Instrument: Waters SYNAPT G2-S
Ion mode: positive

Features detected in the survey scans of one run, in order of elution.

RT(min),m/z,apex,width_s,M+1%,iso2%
22.65,411.7553,2.8e2,48,-,-
22.65,467.7929,2.8e2,48,-,-
22.65,475.8088,2.5e2,39,-,-
22.65,411.7893,2.4e2,44,-,-
22.65,281.0498,1.8e2,28,-,-
22.71,241.8826,7.8e2,36,-,-
22.71,275.8918,6.5e2,48,-,-
22.71,308.8730,5.3e2,92,-,-
22.71,179.9888,3.1e2,67,-,-
22.71,196.9096,2.3e2,36,-,-
22.71,400.7988,2.3e2,33,-,-
22.71,462.7700,2.1e2,48,-,-
22.71,377.8100,2.0e2,33,-,-
22.71,386.8030,1.8e2,24,-,-
22.71,358.8416,1.8e2,35,-,-
22.79,309.8641,6.3e2,31,-,-
22.79,216.9413,4.4e2,80,-,-
22.79,304.8917,3.2e2,95,-,-
22.79,363.8195,2.4e2,59,-,-
22.79,353.8313,2.2e2,39,-,-
22.79,454.7960,2.1e2,23,-,-
22.79,262.9224,2.1e2,16,-,-
22.79,152.9206,2.0e2,48,-,-
22.84,362.9250,5.0e2,59,-,-
22.84,385.8328,3.3e2,28,-,-
22.84,280.9064,3.0e2,103,-,-
22.84,248.9034,2.6e2,44,-,-
22.84,430.7747,2.5e2,39,-,-
22.84,194.9377,2.2e2,35,-,-
22.84,209.9433,2.1e2,67,-,-
22.84,198.8954,1.6e2,52,-,-
22.92,324.8323,6.6e2,24,-,-
22.92,217.8599,5.2e2,56,-,-
22.92,437.8192,3.7e2,187,-,-
22.92,310.8675,3.1e2,36,-,-
22.92,375.8120,3.0e2,24,-,-
22.92,210.9297,2.9e2,39,-,-
22.92,286.8780,2.8e2,28,-,-
22.92,235.8760,2.8e2,41,-,-
22.92,251.8727,2.4e2,76,-,-
22.92,394.7847,2.1e2,23,-,-
22.92,320.8596,1.8e2,21,-,-
22.98,245.8926,7.5e2,72,-,-
22.98,267.8752,7.1e2,139,-,-
22.98,289.8575,5.1e2,61,-,-
22.98,354.8725,3.4e2,31,-,-
22.98,314.8469,2.9e2,76,-,-
22.98,355.8070,2.5e2,31,-,-
22.98,441.7886,2.4e2,28,-,-
22.98,228.9325,2.2e2,39,-,-
23.06,220.9339,1.7e3,226,-,-
23.06,379.8252,6.8e2,100,-,-
23.06,295.8332,5.7e2,44,-,-
23.06,345.8505,4.3e2,71,-,-
23.06,368.8338,3.8e2,48,-,-
23.06,439.7898,3.8e2,239,-,-
23.06,308.8609,3.5e2,44,-,-
23.06,429.7677,2.9e2,84,-,-
23.06,252.9044,2.9e2,24,-,-
23.06,350.8248,2.4e2,28,-,-
23.06,446.7736,2.2e2,56,-,-
23.06,407.7824,1.9e2,28,-,-
23.06,413.8002,1.9e2,23,-,-
23.06,507.7825,1.9e2,52,-,-
23.06,546.7348,1.7e2,48,-,-
23.11,314.8775,4.5e2,159,-,-
23.11,341.8390,4.0e2,123,-,-
23.11,156.9620,3.8e2,28,-,-
23.11,412.7637,3.3e2,105,-,-
23.11,174.9366,3.1e2,48,-,-
23.11,202.8946,3.1e2,144,-,-
23.11,419.7813,3.0e2,35,-,-
23.11,319.8160,3.0e2,39,-,-
23.11,181.9357,2.9e2,31,-,-
23.11,316.8619,2.8e2,33,-,-
23.11,376.8144,2.2e2,28,-,-
23.11,405.8494,2.0e2,28,-,-
23.17,270.9142,5.2e2,36,-,-
23.17,302.0779,4.9e2,84,-,-
23.17,219.8975,4.2e2,56,-,-
23.17,309.8609,4.2e2,39,-,-
23.17,318.8616,3.7e2,59,-,-
23.17,325.8646,3.2e2,24,-,-
23.17,395.7928,3.2e2,48,-,-
23.17,371.8056,2.5e2,63,-,-
23.25,286.9208,5.2e2,97,-,-
23.25,226.9008,4.2e2,103,-,-
23.25,273.8908,3.7e2,87,-,-
23.25,430.9104,3.5e2,72,-,-
23.25,242.8810,3.4e2,120,-,-
23.25,223.9049,3.2e2,21,-,-
23.25,418.8783,3.0e2,23,-,-
23.25,291.8536,3.0e2,77,-,-
23.25,218.8718,2.7e2,35,-,-
23.25,252.8977,2.6e2,67,-,-
23.25,331.8510,2.4e2,36,-,-
23.31,339.8373,5.2e2,64,-,-
23.31,206.9008,3.9e2,95,-,-
23.31,414.2741,3.6e2,48,-,-
23.31,281.8579,3.2e2,72,-,-
23.31,357.8040,2.6e2,43,-,-
23.31,225.9118,2.3e2,28,-,-
23.31,464.7764,2.2e2,20,-,-
23.39,347.8547,4.5e2,23,-,-
23.39,554.7506,2.8e2,31,-,-
23.39,256.8774,2.6e2,56,-,-
23.39,355.0729,2.6e2,56,-,-
23.39,244.9093,2.0e2,44,-,-
23.39,376.8560,1.9e2,36,-,-
23.39,261.9069,1.7e2,28,-,-
23.44,401.8054,5.2e2,28,-,-
23.44,280.8673,5.1e2,44,-,-
23.44,367.8370,4.8e2,76,-,-
23.44,236.9351,4.1e2,33,-,-
23.44,229.1410,2.8e2,49,-,-
23.44,192.9304,2.7e2,36,-,-
23.44,373.8115,2.6e2,100,-,-
23.44,447.7752,2.3e2,24,-,-
23.52,411.7917,3.8e2,31,-,-
23.52,302.8874,3.8e2,88,-,-
23.52,348.8853,3.2e2,76,-,-
23.52,479.7478,3.1e2,77,-,-
23.52,417.8095,2.8e2,79,-,-
23.52,388.8427,2.6e2,64,-,-
23.52,375.8101,2.5e2,48,-,-
23.52,227.8799,2.5e2,28,-,-
23.52,365.8229,2.0e2,61,-,-
23.52,332.9466,1.9e2,25,-,-
23.52,261.8584,1.9e2,44,-,-
23.52,468.7514,1.8e2,31,-,-
23.58,363.8617,4.7e2,95,-,-
23.58,266.9138,4.4e2,59,-,-
23.58,216.9427,3.3e2,48,-,-
23.58,248.8790,3.0e2,28,-,-
23.58,177.9022,2.6e2,39,-,-
23.58,324.8284,2.6e2,35,-,-
23.58,140.9677,2.4e2,23,-,-
23.58,264.8972,2.3e2,36,-,-
23.58,304.8933,2.1e2,28,-,-
23.64,241.8899,3.5e2,28,-,-
23.64,259.8784,3.2e2,48,-,-
23.64,339.8000,2.2e2,36,-,-
23.64,408.7883,2.2e2,43,-,-
23.64,170.0960,1.8e2,36,-,-
23.64,185.9281,1.4e2,25,-,-
23.72,191.9184,3.0e2,43,-,-
23.72,351.8324,2.2e2,28,-,-
23.72,456.7670,1.8e2,36,-,-
23.72,363.8210,1.6e2,44,-,-
23.77,245.8916,8.3e2,69,-,-
23.77,258.8833,5.0e2,44,-,-
23.77,375.8499,4.9e2,144,-,-
23.77,367.8258,4.3e2,56,-,-
23.77,315.8539,3.0e2,36,-,-
23.77,369.7965,2.7e2,20,-,-
23.77,235.8723,2.2e2,28,-,-
23.77,355.0684,2.0e2,28,-,-
23.77,382.8272,1.6e2,20,-,-
23.85,411.7987,3.6e2,28,-,-
23.85,392.8259,3.1e2,44,-,-
23.85,319.8196,2.8e2,28,-,-
23.85,320.8616,2.8e2,64,-,-
23.85,370.8420,2.7e2,41,-,-
23.85,437.8190,2.6e2,43,-,-
23.85,217.1027,2.6e2,39,-,-
23.85,222.9070,2.1e2,41,-,-
23.91,251.9050,3.4e2,88,-,-
23.91,461.7682,3.1e2,56,-,-
23.91,153.9117,2.7e2,67,-,-
23.91,385.8051,2.3e2,16,-,-
23.91,155.9743,2.3e2,36,-,-
23.91,294.8400,2.3e2,15,-,-
23.91,475.8071,2.0e2,61,-,-
23.91,355.8064,1.9e2,28,-,-
23.91,106.9514,1.8e2,36,-,-
23.91,343.8379,1.5e2,31,-,-
23.99,219.9331,3.3e2,115,-,-
23.99,291.8607,3.1e2,100,-,-
23.99,353.8316,2.3e2,39,-,-
23.99,356.8039,2.0e2,44,-,-
24.05,257.8828,6.7e2,15,-,-
24.05,301.8523,3.5e2,39,-,-
24.05,281.8603,3.0e2,64,-,-
24.05,395.7922,2.8e2,23,-,-
24.10,310.8725,2.8e2,39,-,-
24.10,114.9718,2.1e2,33,-,-
24.10,403.8072,2.0e2,41,-,-
24.10,183.0958,1.9e2,43,-,-
24.18,137.9874,4.9e2,87,-,-
24.18,270.9050,3.3e2,92,-,-
24.18,200.9254,2.9e2,116,-,-
24.18,306.8920,2.8e2,84,-,-
24.18,333.8667,1.5e2,33,-,-
24.24,325.8368,3.8e2,56,-,-
24.24,173.8700,3.2e2,128,-,-
24.24,238.8864,2.8e2,36,-,-
24.24,132.9044,2.7e2,64,-,-
24.24,424.8939,2.4e2,31,-,-
24.24,367.8016,2.4e2,31,-,-
24.24,242.8931,2.4e2,67,-,-
24.24,197.8948,2.1e2,63,-,-
24.32,241.8795,4.8e2,28,-,-
24.32,296.9093,3.2e2,39,-,-
24.32,196.8865,3.0e2,44,-,-
24.32,186.8995,2.6e2,51,-,-
24.32,263.8627,2.5e2,44,-,-
24.32,218.8972,2.3e2,28,-,-
24.37,309.8660,4.9e2,31,-,-
24.37,216.9386,3.9e2,16,-,-
24.37,209.9389,3.4e2,71,-,-
24.37,232.8932,3.0e2,36,-,-
24.37,226.9056,2.9e2,67,-,-
24.37,149.9267,2.2e2,84,-,-
24.45,402.8081,7.3e2,167,-,-
24.45,385.8329,4.5e2,23,-,-
24.45,187.1261,2.3e2,48,-,-
24.45,459.7631,1.6e2,43,-,-
24.51,194.9359,3.8e2,31,-,-
24.51,198.8929,2.5e2,20,-,-
24.51,169.9067,2.1e2,28,-,-
24.51,432.8028,1.9e2,36,-,-
24.51,210.1122,1.7e2,33,-,-
24.57,168.9231,3.7e2,64,-,-
24.57,474.7677,3.5e2,23,-,-
24.57,264.9014,3.5e2,52,-,-
24.57,355.0704,2.3e2,31,-,-
24.57,547.7327,2.2e2,28,-,-
24.57,381.8130,1.5e2,36,-,-
24.65,308.8700,5.7e2,28,-,-
24.65,393.8203,3.3e2,51,-,-
24.65,315.8518,2.1e2,23,-,-
